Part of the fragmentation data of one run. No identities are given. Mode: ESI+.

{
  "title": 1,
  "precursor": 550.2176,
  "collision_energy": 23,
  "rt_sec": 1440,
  "peak_mz": [123.8389, 132.0913, 152.1545, 154.1758, 362.8470, 392.1862, 449.8064, 470.3557],
  "relInt": [79, 92, 81, 100, 86, 90, 95, 96]
}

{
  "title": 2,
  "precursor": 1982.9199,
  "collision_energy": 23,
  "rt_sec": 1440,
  "peak_mz": [174.5167, 193.1044, 327.1341, 433.3111, 497.7531, 610.2905, 649.1035],
  "relInt": [91, 88, 81, 97, 81, 100, 99]
}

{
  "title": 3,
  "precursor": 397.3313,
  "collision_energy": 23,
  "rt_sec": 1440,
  "peak_mz": [58.0621, 152.9779, 160.9185, 202.0892, 305.7279, 311.6741, 317.8072, 397.3315],
  "relInt": [25, 29, 29, 57, 30, 29, 28, 100]
}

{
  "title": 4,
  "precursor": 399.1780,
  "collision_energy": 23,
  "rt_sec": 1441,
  "peak_mz": [70.0610, 166.1627, 246.9709, 299.3747, 305.1729, 399.1778],
  "relInt": [3, 3, 3, 3, 3, 100]
}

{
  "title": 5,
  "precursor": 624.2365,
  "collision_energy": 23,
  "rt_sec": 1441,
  "peak_mz": [91.9829, 106.9894, 221.0846, 239.0935, 295.1028, 395.1898],
  "relInt": [68, 66, 85, 100, 97, 81]
}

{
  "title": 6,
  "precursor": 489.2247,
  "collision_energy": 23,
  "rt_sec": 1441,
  "peak_mz": [74.0731, 88.9780, 91.0933, 93.8952, 138.0803, 150.9128, 202.0891, 235.2928, 253.9135, 312.0003, 390.7525, 489.2255],
  "relInt": [8, 8, 8, 7, 6, 7, 13, 7, 7, 8, 7, 100]
}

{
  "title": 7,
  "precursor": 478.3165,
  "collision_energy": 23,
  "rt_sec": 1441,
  "peak_mz": [118.0483, 211.0537, 289.2497, 315.0906, 412.1508],
  "relInt": [81, 94, 78, 78, 100]
}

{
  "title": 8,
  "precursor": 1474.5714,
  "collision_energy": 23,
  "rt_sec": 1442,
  "peak_mz": [152.1230, 262.2026, 331.7141, 482.5620, 506.9573, 819.1846, 960.2707, 1075.4832],
  "relInt": [83, 87, 73, 76, 76, 86, 81, 100]
}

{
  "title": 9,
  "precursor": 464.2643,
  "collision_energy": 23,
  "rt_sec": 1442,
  "peak_mz": [60.1971, 60.6916, 64.4989, 90.5979, 103.7681, 116.8845, 128.0891, 145.1996, 149.5235, 152.6551, 184.1080, 376.6100],
  "relInt": [82, 94, 84, 84, 86, 91, 100, 92, 86, 80, 87, 97]
}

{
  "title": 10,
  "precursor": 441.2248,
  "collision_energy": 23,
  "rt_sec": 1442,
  "peak_mz": [85.8967, 112.9439, 195.0373, 292.7419, 441.2242],
  "relInt": [5, 5, 4, 5, 100]
}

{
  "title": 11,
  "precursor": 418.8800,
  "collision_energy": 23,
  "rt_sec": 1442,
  "peak_mz": [77.8840, 127.0658, 135.0446, 165.8946, 265.9995, 350.8932, 394.2272],
  "relInt": [90, 78, 79, 72, 81, 100, 78]
}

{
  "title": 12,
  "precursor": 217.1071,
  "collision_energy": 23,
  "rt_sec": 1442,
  "peak_mz": [104.0661, 167.2107, 202.0658, 217.1066],
  "relInt": [33, 24, 47, 100]
}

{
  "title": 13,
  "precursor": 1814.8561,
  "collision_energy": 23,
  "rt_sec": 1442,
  "peak_mz": [188.0664, 202.0657, 217.2280, 304.7284, 371.2385, 489.7675, 504.2965, 578.5521, 586.3593, 954.1371, 1571.6779],
  "relInt": [69, 100, 61, 62, 68, 60, 61, 69, 66, 68, 63]
}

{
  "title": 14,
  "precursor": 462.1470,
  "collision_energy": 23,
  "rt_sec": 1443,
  "peak_mz": [56.4929, 68.4218, 68.9675, 72.1638, 79.7446, 84.5175, 103.8625, 112.5859, 126.7645, 131.4653, 214.3723, 260.8378, 452.6488],
  "relInt": [66, 65, 74, 76, 69, 76, 73, 66, 91, 100, 72, 76, 79]
}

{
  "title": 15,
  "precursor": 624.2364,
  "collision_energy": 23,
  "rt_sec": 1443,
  "peak_mz": [78.4551, 78.6449, 88.9784, 97.6923, 150.4570],
  "relInt": [94, 96, 97, 91, 100]
}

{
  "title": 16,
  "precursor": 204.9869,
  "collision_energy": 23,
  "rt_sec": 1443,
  "peak_mz": [61.0603, 88.9780, 164.1687, 202.0656, 204.9871],
  "relInt": [12, 18, 13, 24, 100]
}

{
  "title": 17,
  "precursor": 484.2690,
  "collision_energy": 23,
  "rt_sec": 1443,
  "peak_mz": [82.0748, 92.9449, 103.0378, 262.1712, 276.9889, 279.9833, 283.8902, 311.3279, 328.6893, 407.9852, 460.1783],
  "relInt": [68, 85, 72, 67, 74, 72, 74, 85, 89, 75, 100]
}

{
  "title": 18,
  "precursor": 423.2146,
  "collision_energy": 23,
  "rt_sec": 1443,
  "peak_mz": [68.0564, 76.9409, 88.9783, 97.0999, 106.9247, 127.8878, 155.1129, 202.0891, 227.9481, 243.3030, 323.7825, 359.1746, 423.2147],
  "relInt": [8, 7, 8, 8, 8, 8, 7, 16, 7, 8, 8, 9, 100]
}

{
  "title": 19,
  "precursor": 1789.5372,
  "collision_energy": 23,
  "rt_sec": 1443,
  "peak_mz": [150.0453, 158.2626, 158.2886, 166.9351, 223.1150, 232.9595, 276.5160, 362.8301, 416.0558, 519.2648, 945.2090, 1156.9552],
  "relInt": [87, 71, 80, 100, 77, 83, 80, 84, 98, 77, 96, 97]
}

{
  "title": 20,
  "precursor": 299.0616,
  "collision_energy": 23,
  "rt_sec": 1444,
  "peak_mz": [57.2718, 70.4927, 73.9815, 143.1002, 152.2104],
  "relInt": [92, 99, 91, 95, 100]
}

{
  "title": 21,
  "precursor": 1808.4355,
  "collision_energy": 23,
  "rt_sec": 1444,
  "peak_mz": [159.7854, 197.3049, 215.6380, 221.1397, 574.9634, 627.4484, 861.0067, 1164.5687, 1180.3785],
  "relInt": [86, 87, 94, 81, 100, 91, 89, 87, 97]
}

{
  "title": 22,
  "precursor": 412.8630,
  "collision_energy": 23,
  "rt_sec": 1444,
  "peak_mz": [55.0655, 57.0859, 61.9590, 150.8310, 187.1308, 282.9058, 356.2273, 370.9771, 405.6692],
  "relInt": [75, 75, 92, 81, 74, 86, 100, 72, 73]
}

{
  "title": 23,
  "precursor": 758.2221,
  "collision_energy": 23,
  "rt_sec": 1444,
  "peak_mz": [107.9669, 149.0450, 167.0558, 198.2373, 210.0712, 221.0849, 225.0441, 239.0950, 281.0502, 295.1033, 299.0617, 299.0821, 313.1145, 341.0182, 355.0697, 359.0284, 415.0370, 416.9005, 429.0882, 503.1076, 506.4308, 521.4062, 564.1795, 572.3804, 615.1471, 714.6677, 758.2231],
  "relInt": [6, 12, 10, 4, 4, 13, 10, 25, 32, 9, 100, 8, 6, 6, 38, 36, 43, 4, 50, 56, 4, 6, 4, 5, 5, 5, 6]
}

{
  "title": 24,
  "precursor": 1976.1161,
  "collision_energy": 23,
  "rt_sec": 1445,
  "peak_mz": [173.2950, 242.5522, 377.6512, 389.8002, 489.1035, 593.0836, 755.7924, 1490.4955],
  "relInt": [89, 96, 96, 89, 98, 88, 97, 100]
}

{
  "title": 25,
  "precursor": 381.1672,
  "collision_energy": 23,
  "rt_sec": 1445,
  "peak_mz": [271.9275, 275.7448, 302.6866, 381.1670],
  "relInt": [8, 6, 8, 100]
}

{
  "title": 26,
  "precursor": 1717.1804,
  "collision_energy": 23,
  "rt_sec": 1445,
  "peak_mz": [166.4100, 193.2288, 194.4044, 202.0890, 313.1758, 432.7352, 478.1230, 503.0042],
  "relInt": [49, 64, 47, 100, 59, 52, 55, 56]
}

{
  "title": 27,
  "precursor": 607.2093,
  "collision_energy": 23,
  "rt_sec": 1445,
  "peak_mz": [220.9649, 273.8648, 385.9570, 462.3403, 479.5389],
  "relInt": [100, 93, 67, 67, 73]
}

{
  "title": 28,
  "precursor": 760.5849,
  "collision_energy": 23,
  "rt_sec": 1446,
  "peak_mz": [84.0746, 94.0416, 149.0449, 184.0736, 213.7564, 224.1592, 225.0431, 239.0954, 281.0507, 282.0520, 299.0616, 300.0631, 301.0600, 355.0702, 356.0703, 357.0683, 359.0287, 361.0273, 415.0374, 416.0359, 417.0352, 429.0891, 430.0891, 431.0860, 432.0867, 504.1077, 505.1068],
  "relInt": [18, 13, 19, 40, 13, 13, 21, 21, 33, 27, 100, 40, 40, 42, 25, 34, 34, 25, 40, 17, 67, 26, 29, 76, 20, 34, 76]
}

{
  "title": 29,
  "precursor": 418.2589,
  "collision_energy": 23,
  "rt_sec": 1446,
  "peak_mz": [52.4449, 54.5348, 55.3925, 70.4395, 73.4579, 74.2526, 77.7165, 80.4231, 109.2666, 126.2769, 219.0776, 284.3992],
  "relInt": [83, 90, 87, 90, 97, 90, 79, 97, 87, 81, 100, 89]
}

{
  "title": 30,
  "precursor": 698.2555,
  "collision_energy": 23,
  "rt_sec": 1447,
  "peak_mz": [127.0042, 202.0658, 221.0851, 239.0948, 247.2134, 409.1194, 447.4983, 486.5047, 500.1347, 556.9568, 643.4106],
  "relInt": [38, 77, 100, 92, 36, 41, 47, 47, 43, 54, 41]
}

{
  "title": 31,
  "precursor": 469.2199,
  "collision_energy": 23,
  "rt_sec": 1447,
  "peak_mz": [50.0218, 55.9584, 104.9527, 104.9716, 113.0088, 129.8301, 133.8921, 390.3596, 469.2207],
  "relInt": [24, 25, 26, 28, 26, 26, 23, 30, 100]
}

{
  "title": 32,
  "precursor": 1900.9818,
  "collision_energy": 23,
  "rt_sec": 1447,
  "peak_mz": [202.0891, 291.7368, 382.0194, 383.9296, 444.0404, 620.8006, 888.1896, 1291.2478, 1568.8641],
  "relInt": [100, 57, 55, 57, 58, 61, 71, 64, 66]
}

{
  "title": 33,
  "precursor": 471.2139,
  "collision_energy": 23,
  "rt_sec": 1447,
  "peak_mz": [83.0994, 202.0891, 382.7404, 396.4261, 471.2138],
  "relInt": [19, 36, 23, 21, 100]
}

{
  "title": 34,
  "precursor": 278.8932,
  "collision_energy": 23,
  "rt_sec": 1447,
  "peak_mz": [111.1473, 129.8249, 202.0892],
  "relInt": [67, 55, 100]
}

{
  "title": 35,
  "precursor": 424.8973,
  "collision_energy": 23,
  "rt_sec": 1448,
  "peak_mz": [86.0355, 124.9029, 201.0693, 356.8503],
  "relInt": [77, 78, 89, 100]
}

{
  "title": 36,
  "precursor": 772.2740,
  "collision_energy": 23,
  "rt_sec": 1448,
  "peak_mz": [107.9668, 144.0650, 202.0889, 350.2347, 369.1227, 412.4180, 490.3286],
  "relInt": [70, 58, 100, 60, 63, 58, 57]
}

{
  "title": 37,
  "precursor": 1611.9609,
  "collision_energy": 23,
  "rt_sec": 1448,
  "peak_mz": [153.3181, 184.4268, 202.0890, 219.2154, 293.7816, 363.1870, 540.4052, 710.9982],
  "relInt": [50, 51, 100, 46, 51, 51, 49, 52]
}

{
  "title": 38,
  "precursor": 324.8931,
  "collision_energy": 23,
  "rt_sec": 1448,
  "peak_mz": [54.7153, 59.0125, 59.8362, 74.3864, 75.1914, 80.1179, 105.3299, 117.1448, 128.2238, 154.2848, 171.7063],
  "relInt": [98, 85, 97, 94, 92, 87, 100, 92, 97, 87, 94]
}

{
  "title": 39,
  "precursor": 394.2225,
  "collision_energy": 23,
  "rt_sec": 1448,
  "peak_mz": [60.2214, 61.7582, 61.9909, 73.0269, 73.8531, 118.4824, 123.7361, 129.6169, 152.5382],
  "relInt": [95, 86, 91, 86, 98, 82, 85, 100, 87]
}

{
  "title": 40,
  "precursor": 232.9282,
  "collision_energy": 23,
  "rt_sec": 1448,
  "peak_mz": [71.0335, 191.8269, 202.0891, 205.2033],
  "relInt": [52, 56, 100, 52]
}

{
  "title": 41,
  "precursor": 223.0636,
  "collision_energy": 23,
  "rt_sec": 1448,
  "peak_mz": [50.0425, 51.9746, 158.1825, 187.1875, 188.8937, 223.0637],
  "relInt": [18, 21, 19, 21, 19, 100]
}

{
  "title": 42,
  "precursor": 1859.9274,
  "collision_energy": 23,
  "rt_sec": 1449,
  "peak_mz": [160.8994, 167.1187, 192.8628, 202.0891, 214.1849, 217.7313, 341.4512, 352.7652, 440.7848, 577.8824, 1406.9879, 1851.6953],
  "relInt": [52, 52, 50, 100, 54, 52, 51, 55, 59, 61, 59, 58]
}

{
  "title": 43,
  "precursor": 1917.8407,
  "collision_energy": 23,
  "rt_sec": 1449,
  "peak_mz": [202.0890, 209.4872, 293.8160, 354.6882, 426.6535, 556.7195, 602.2366, 1001.7811],
  "relInt": [100, 53, 62, 56, 59, 63, 78, 66]
}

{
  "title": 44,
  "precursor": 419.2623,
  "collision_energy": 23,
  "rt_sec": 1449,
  "peak_mz": [53.0168, 62.9795, 285.1123, 350.8919, 359.9797],
  "relInt": [66, 65, 65, 100, 77]
}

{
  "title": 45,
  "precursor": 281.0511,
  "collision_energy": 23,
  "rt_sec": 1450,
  "peak_mz": [74.0337, 95.9323, 184.2375, 281.0502],
  "relInt": [56, 52, 52, 100]
}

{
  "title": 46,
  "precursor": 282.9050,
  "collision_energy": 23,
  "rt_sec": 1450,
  "peak_mz": [55.9192, 57.9324, 59.0160, 62.9921, 83.9185, 93.0618, 98.0655, 101.0652, 167.9620],
  "relInt": [92, 90, 95, 80, 88, 100, 88, 85, 93]
}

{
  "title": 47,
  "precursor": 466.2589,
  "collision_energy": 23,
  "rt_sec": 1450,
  "peak_mz": [50.0332, 59.0615, 88.9728, 91.0029, 202.0657, 249.2065, 259.9153, 305.2204, 406.0232, 408.0828],
  "relInt": [53, 48, 49, 52, 100, 51, 51, 55, 47, 57]
}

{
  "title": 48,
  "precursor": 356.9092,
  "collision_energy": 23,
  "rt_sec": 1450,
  "peak_mz": [63.0568, 80.9915, 129.9953, 144.0048, 167.0602],
  "relInt": [100, 91, 98, 88, 83]
}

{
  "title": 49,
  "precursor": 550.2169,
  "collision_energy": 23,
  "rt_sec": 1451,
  "peak_mz": [156.8652, 174.8390, 291.7881, 535.2474],
  "relInt": [79, 84, 100, 84]
}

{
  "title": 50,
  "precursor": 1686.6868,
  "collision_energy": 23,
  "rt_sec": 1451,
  "peak_mz": [202.0657, 208.8950, 220.7849, 322.2086, 351.4062, 362.7188, 563.9881, 596.9495, 675.3418, 743.6566, 835.9464],
  "relInt": [100, 46, 49, 56, 67, 50, 49, 48, 53, 50, 55]
}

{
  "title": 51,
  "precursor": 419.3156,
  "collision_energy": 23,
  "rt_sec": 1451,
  "peak_mz": [63.9441, 99.9577, 162.0950, 230.2255, 248.1174, 276.1689, 282.9050, 293.7767, 350.8934],
  "relInt": [99, 83, 88, 84, 88, 93, 96, 100, 88]
}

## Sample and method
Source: Homo sapiens
Instrument: Thermo Orbitrap Exploris 240
Study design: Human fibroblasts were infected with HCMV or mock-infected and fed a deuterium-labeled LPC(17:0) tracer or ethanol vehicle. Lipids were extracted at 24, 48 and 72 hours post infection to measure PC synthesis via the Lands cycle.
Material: cultured fibroblast cells
Time: 24 hours post infection
Strain: HFF-hTERT fibroblasts
Treatment: mock infection
Sample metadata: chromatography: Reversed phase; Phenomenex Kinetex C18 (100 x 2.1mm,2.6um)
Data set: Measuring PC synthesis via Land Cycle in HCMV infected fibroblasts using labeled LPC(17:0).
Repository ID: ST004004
